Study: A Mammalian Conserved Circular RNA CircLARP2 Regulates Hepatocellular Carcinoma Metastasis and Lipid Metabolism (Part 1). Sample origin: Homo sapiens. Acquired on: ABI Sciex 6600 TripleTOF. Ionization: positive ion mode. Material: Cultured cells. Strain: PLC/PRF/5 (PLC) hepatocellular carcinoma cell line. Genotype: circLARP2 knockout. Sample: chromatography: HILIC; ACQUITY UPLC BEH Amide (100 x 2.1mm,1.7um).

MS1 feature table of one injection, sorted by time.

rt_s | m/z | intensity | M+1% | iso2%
311 | 664.994 | 3.6e3 | - | -
311 | 1173.527 | 2.4e3 | 160 | -
311 | 886.522 | 2.2e3 | - | -
312 | 1034.691 | 1.4e4 | - | -
312 | 1035.031 | 9.1e3 | - | -
312 | 803.516 | 8.4e3 | - | -
312 | 762.521 | 4.7e3 | - | -
312 | 104.672 | 3.9e3 | - | -
312 | 272.008 | 3.8e3 | - | -
312 | 519.010 | 3.5e3 | - | -
312 | 1184.016 | 3.3e3 | - | -
313 | 1198.361 | 1.5e4 | 113 | -
313 | 952.356 | 1.3e4 | 15 | -
313 | 1062.363 | 9.1e3 | - | -
313 | 1144.357 | 8.9e3 | - | -
313 | 1019.504 | 7.3e3 | - | -
313 | 277.091 | 5.3e3 | - | -
313 | 1003.885 | 4.0e3 | - | -
313 | 963.005 | 3.7e3 | - | -
313 | 1069.677 | 3.1e3 | 108 | -
313 | 743.969 | 2.8e3 | - | -
313 | 765.022 | 2.2e3 | - | -
313 | 1116.361 | 1.8e4 | 23 | -
313 | 1144.025 | 1.6e4 | 20 | -
313 | 1062.025 | 1.5e4 | - | -
313 | 1019.003 | 1.4e4 | 25 | -
313 | 1117.029 | 1.1e4 | - | -
313 | 1060.009 | 1.1e4 | 25 | -
313 | 855.498 | 1.0e4 | 14 | -
313 | 814.500 | 9.5e3 | - | -
313 | 870.359 | 4.5e3 | - | -
313 | 1061.006 | 4.3e3 | 68 | -
313 | 987.675 | 3.0e3 | 90 | -
313 | 953.994 | 2.7e3 | - | -
313 | 472.993 | 2.6e3 | - | -
313 | 1015.356 | 2.2e3 | - | -
314 | 895.999 | 1.9e4 | 27 | -
314 | 937.002 | 1.8e4 | 32 | -
314 | 978.004 | 1.7e4 | 60 | -
314 | 1143.696 | 1.7e4 | 30 | -
